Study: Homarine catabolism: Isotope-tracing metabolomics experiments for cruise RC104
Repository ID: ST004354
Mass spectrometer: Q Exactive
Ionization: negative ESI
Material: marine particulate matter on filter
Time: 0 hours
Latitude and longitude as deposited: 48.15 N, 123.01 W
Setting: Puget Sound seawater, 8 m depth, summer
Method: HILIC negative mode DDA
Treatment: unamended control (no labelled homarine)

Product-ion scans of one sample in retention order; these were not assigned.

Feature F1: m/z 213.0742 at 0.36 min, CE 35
Peak m/z | 63.9612 | 64.9690 | 65.9685 | 66.9649 | 92.0493 | 93.0527 | 136.0428 | 137.0464 | 141.0006 | 142.0041 | 146.0967 | 147.0998 | 148.1122 | 149.1155 | 156.0114 | 157.0152 | 213.0780
RA | 10 | 20 | 1 | 1 | 3 | 3 | 3 | 2 | 4 | 5 | 1 | 7 | 1 | 12 | 1 | 2 | 100

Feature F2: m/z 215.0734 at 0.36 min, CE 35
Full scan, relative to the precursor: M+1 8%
Peak m/z | 63.9613 | 65.9570 | 66.9648 | 92.0493 | 93.0526 | 138.0385 | 139.0419 | 142.9965 | 143.9996 | 144.0081 | 147.0997 | 149.1154 | 158.0073 | 159.0105 | 171.0193 | 172.0032 | 215.0735
RA | 1 | 11 | 21 | 2 | 3 | 3 | 2 | 3 | 5 | 4 | 9 | 13 | 2 | 2 | 1 | 1 | 100

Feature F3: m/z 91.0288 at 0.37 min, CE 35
Peak m/z | 50.0024 | 59.0126 | 59.9660 | 64.0180 | 64.0702 | 74.9895 | 75.9611 | 91.0289
RA | 25 | 2 | 3 | 4 | 1 | 22 | 4 | 100

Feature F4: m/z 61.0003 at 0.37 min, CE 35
Peak m/z | 60.9918
RA | 100

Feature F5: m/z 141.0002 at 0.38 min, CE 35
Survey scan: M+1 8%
Peak m/z | 63.9611 | 64.9519 | 74.9925 | 114.0083 | 141.0005
RA | 43 | 6 | 100 | 12 | 42

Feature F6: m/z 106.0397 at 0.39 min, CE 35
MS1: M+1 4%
Peak m/z | 59.9953 | 64.0180 | 65.0133 | 66.9197 | 69.0992 | 72.9803 | 73.0076 | 106.0398
RA | 3 | 10 | 14 | 1 | 1 | 1 | 1 | 100

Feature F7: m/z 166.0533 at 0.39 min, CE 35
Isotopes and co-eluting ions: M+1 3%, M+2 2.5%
Peak m/z | 79.9561 | 80.9639 | 166.0534
RA | 49 | 4 | 100

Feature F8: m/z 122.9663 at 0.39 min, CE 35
Peak m/z | 56.9076 | 56.9945 | 58.0286 | 59.9840 | 64.0181 | 65.0131 | 69.0591 | 71.9384 | 76.9246 | 81.0445 | 82.0285 | 82.9528
RA | 8 | 44 | 23 | 9 | 12 | 8 | 8 | 8 | 9 | 100 | 29 | 17

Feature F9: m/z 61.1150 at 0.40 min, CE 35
Peak m/z | 60.9918
RA | 100

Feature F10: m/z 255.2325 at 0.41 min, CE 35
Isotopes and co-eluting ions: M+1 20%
Peak m/z | 255.2328
RA | 100

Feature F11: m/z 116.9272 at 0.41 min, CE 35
Peak m/z | 73.0282 | 90.0084 | 99.9245 | 116.9273
RA | 1 | 1 | 19 | 100

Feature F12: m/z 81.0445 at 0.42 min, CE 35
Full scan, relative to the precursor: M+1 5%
Peak m/z | 64.0180 | 65.0133 | 81.0446
RA | 5 | 19 | 100

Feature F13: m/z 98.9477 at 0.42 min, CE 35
Peak m/z | 81.1075 | 82.9529 | 98.9478
RA | 1 | 2 | 100

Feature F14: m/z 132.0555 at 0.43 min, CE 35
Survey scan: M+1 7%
Peak m/z | 52.0571 | 60.8940 | 64.0180 | 65.0133 | 67.0289 | 77.0133 | 81.0446 | 91.0289 | 93.0001 | 97.9028 | 105.0445 | 132.0556
RA | 4 | 4 | 9 | 12 | 68 | 9 | 21 | 100 | 10 | 4 | 36 | 86

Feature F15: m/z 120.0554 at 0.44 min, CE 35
Peak m/z | 50.9093 | 61.9872 | 64.9561 | 65.0134 | 65.9281 | 79.0289 | 120.0556
RA | 2 | 4 | 2 | 3 | 2 | 2 | 100

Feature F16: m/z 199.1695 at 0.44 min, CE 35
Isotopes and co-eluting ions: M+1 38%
Peak m/z | 65.0670 | 137.0962 | 142.9479 | 155.1064 | 172.0620 | 176.0469 | 199.1696
RA | 2 | 3 | 2 | 3 | 3 | 2 | 100

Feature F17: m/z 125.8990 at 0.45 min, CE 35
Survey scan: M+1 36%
Peak m/z | 50.7521 | 52.6824 | 57.4172 | 60.5894 | 63.9785 | 64.2140 | 67.6400 | 70.7367 | 82.4831 | 107.6643 | 123.6528 | 125.8987
RA | 3 | 3 | 3 | 2 | 2 | 3 | 3 | 3 | 3 | 3 | 3 | 100

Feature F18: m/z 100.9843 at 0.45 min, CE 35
Peak m/z | 56.9945 | 58.0286 | 60.9919 | 74.9925
RA | 100 | 14 | 41 | 20

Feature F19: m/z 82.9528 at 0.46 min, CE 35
Peak m/z | 66.9580 | 82.9529
RA | 5 | 100

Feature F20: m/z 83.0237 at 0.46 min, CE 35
Peak m/z | 66.9580 | 83.0238
RA | 70 | 100

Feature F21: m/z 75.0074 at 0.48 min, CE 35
Peak m/z | 55.4502 | 57.2507 | 59.9661 | 60.5716 | 63.6170 | 64.8424 | 72.4111 | 72.4475 | 72.5177 | 75.0075
RA | 4 | 4 | 13 | 3 | 4 | 4 | 4 | 4 | 3 | 100

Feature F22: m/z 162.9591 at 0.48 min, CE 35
Peak m/z | 56.9946 | 61.9871 | 82.0398 | 121.0508 | 122.9664 | 136.0504 | 140.9771 | 162.9593
RA | 100 | 4 | 5 | 17 | 40 | 4 | 22 | 8

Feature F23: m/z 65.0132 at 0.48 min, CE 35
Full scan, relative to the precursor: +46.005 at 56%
Peak m/z | 64.0054 | 64.9691 | 65.0133
RA | 2 | 1 | 100

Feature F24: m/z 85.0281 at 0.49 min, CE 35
Peak m/z | 68.9550 | 85.0282
RA | 100 | 41

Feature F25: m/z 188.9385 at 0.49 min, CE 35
Peak m/z | 56.9946 | 59.9840 | 82.9529 | 162.9593 | 188.9386
RA | 99 | 18 | 18 | 4 | 100

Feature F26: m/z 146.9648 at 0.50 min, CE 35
Peak m/z | 61.9871
RA | 100

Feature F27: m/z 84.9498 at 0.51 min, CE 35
Peak m/z | 68.9550 | 84.9499
RA | 5 | 100

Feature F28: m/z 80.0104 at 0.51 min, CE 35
Peak m/z | 58.9543 | 63.0798 | 72.0820
RA | 100 | 94 | 97

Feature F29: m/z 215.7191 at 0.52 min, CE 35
Peak m/z | 66.9648 | 68.9690 | 72.0036 | 82.0397 | 85.0596 | 141.1708 | 144.0081 | 147.0664 | 148.1124 | 189.0784
RA | 23 | 17 | 10 | 11 | 10 | 9 | 100 | 10 | 15 | 10

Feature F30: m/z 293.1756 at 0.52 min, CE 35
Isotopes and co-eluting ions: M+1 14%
Peak m/z | 61.9871 | 71.0126 | 146.9650 | 192.1147 | 220.1464 | 221.1542 | 236.1051 | 293.1773
RA | 12 | 8 | 6 | 5 | 40 | 100 | 81 | 28

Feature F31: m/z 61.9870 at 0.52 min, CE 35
Peak m/z | 61.9871
RA | 100

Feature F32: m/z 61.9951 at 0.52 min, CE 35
Peak m/z | 61.9871 | 61.9951
RA | 100 | 19

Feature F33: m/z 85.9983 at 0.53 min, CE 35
Peak m/z | 63.9203 | 68.9185 | 85.9983
RA | 2 | 2 | 100

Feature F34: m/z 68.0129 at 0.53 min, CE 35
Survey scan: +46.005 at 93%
Peak m/z | 50.0024 | 65.9103 | 65.9973 | 68.0129
RA | 37 | 1 | 3 | 100

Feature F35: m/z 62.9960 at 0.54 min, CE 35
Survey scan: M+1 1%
Peak m/z | 62.9961
RA | 100

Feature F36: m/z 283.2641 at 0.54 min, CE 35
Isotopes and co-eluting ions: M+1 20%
Peak m/z | 283.2640
RA | 100

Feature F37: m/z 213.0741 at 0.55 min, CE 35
Peak m/z | 63.9612 | 64.9690 | 65.9684 | 92.0493 | 93.0527 | 136.0427 | 137.0461 | 141.0005 | 142.0040 | 146.0963 | 147.0998 | 148.1121 | 149.1154 | 156.0115 | 157.0152 | 213.0779
RA | 9 | 20 | 1 | 3 | 3 | 3 | 1 | 3 | 5 | 1 | 7 | 1 | 11 | 1 | 2 | 100

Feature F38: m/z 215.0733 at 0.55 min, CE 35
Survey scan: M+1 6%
Peak m/z | 64.9690 | 65.9570 | 66.9648 | 92.0493 | 93.0526 | 138.0385 | 139.0420 | 142.9964 | 143.9997 | 144.0080 | 147.0999 | 149.1155 | 158.0071 | 159.0109 | 172.0034 | 215.0735
RA | 1 | 10 | 22 | 3 | 3 | 3 | 2 | 3 | 6 | 4 | 9 | 13 | 2 | 3 | 1 | 100

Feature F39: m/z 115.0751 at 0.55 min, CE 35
Peak m/z | 66.0784 | 71.0127 | 71.0489 | 73.0396 | 97.9302 | 115.0752
RA | 4 | 8 | 5 | 11 | 17 | 100

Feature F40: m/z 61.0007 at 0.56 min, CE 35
Peak m/z | 60.9918
RA | 100

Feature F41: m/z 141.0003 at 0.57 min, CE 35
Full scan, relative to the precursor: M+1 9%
Peak m/z | 50.0255 | 63.9612 | 71.9015 | 74.9925 | 136.0882 | 141.0008
RA | 6 | 38 | 8 | 100 | 8 | 33

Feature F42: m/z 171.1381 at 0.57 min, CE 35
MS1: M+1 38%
Peak m/z | 57.0411 | 65.0132 | 71.0926 | 89.0131 | 96.9588 | 105.0446 | 114.8918 | 127.0753 | 127.1119 | 130.0401 | 144.0557 | 151.8385 | 171.1382
RA | 4 | 11 | 3 | 7 | 25 | 4 | 3 | 8 | 5 | 7 | 8 | 3 | 100

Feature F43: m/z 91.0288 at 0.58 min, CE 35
Peak m/z | 50.0024 | 59.0126 | 59.9661 | 63.9317 | 64.0180 | 65.0133 | 69.0000 | 74.9895 | 87.0304 | 91.0289
RA | 24 | 2 | 3 | 1 | 3 | 2 | 1 | 23 | 1 | 100

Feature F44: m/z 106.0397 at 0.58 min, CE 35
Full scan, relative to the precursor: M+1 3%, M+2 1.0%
Peak m/z | 59.9953 | 64.0180 | 65.0133 | 79.0289 | 106.0398
RA | 4 | 11 | 13 | 1 | 100

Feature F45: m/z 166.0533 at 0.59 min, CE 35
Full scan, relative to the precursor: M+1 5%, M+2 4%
Peak m/z | 79.9561 | 80.9639 | 166.0534
RA | 48 | 4 | 100

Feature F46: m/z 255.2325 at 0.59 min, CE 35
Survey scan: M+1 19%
Peak m/z | 214.4191 | 255.2327
RA | 1 | 100

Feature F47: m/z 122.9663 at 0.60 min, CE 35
Peak m/z | 56.9945 | 58.0286 | 59.9840 | 64.0181 | 65.0133 | 81.0446 | 82.0285 | 82.9528 | 96.0443
RA | 81 | 13 | 29 | 17 | 11 | 100 | 29 | 18 | 13

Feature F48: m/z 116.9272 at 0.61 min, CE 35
Peak m/z | 73.0283 | 90.0085 | 99.9245 | 116.9273
RA | 1 | 1 | 20 | 100

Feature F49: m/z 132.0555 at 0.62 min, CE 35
Peak m/z | 65.0133 | 67.0289 | 77.0133 | 81.0446 | 84.8970 | 91.0288 | 105.0446 | 132.0556
RA | 9 | 53 | 21 | 25 | 8 | 96 | 39 | 100

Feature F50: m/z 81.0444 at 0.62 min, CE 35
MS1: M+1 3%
Peak m/z | 64.0180 | 65.0133 | 81.0445
RA | 5 | 18 | 100

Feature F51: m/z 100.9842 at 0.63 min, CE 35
Peak m/z | 56.9945 | 60.9919 | 77.0588 | 84.9498
RA | 100 | 63 | 12 | 19
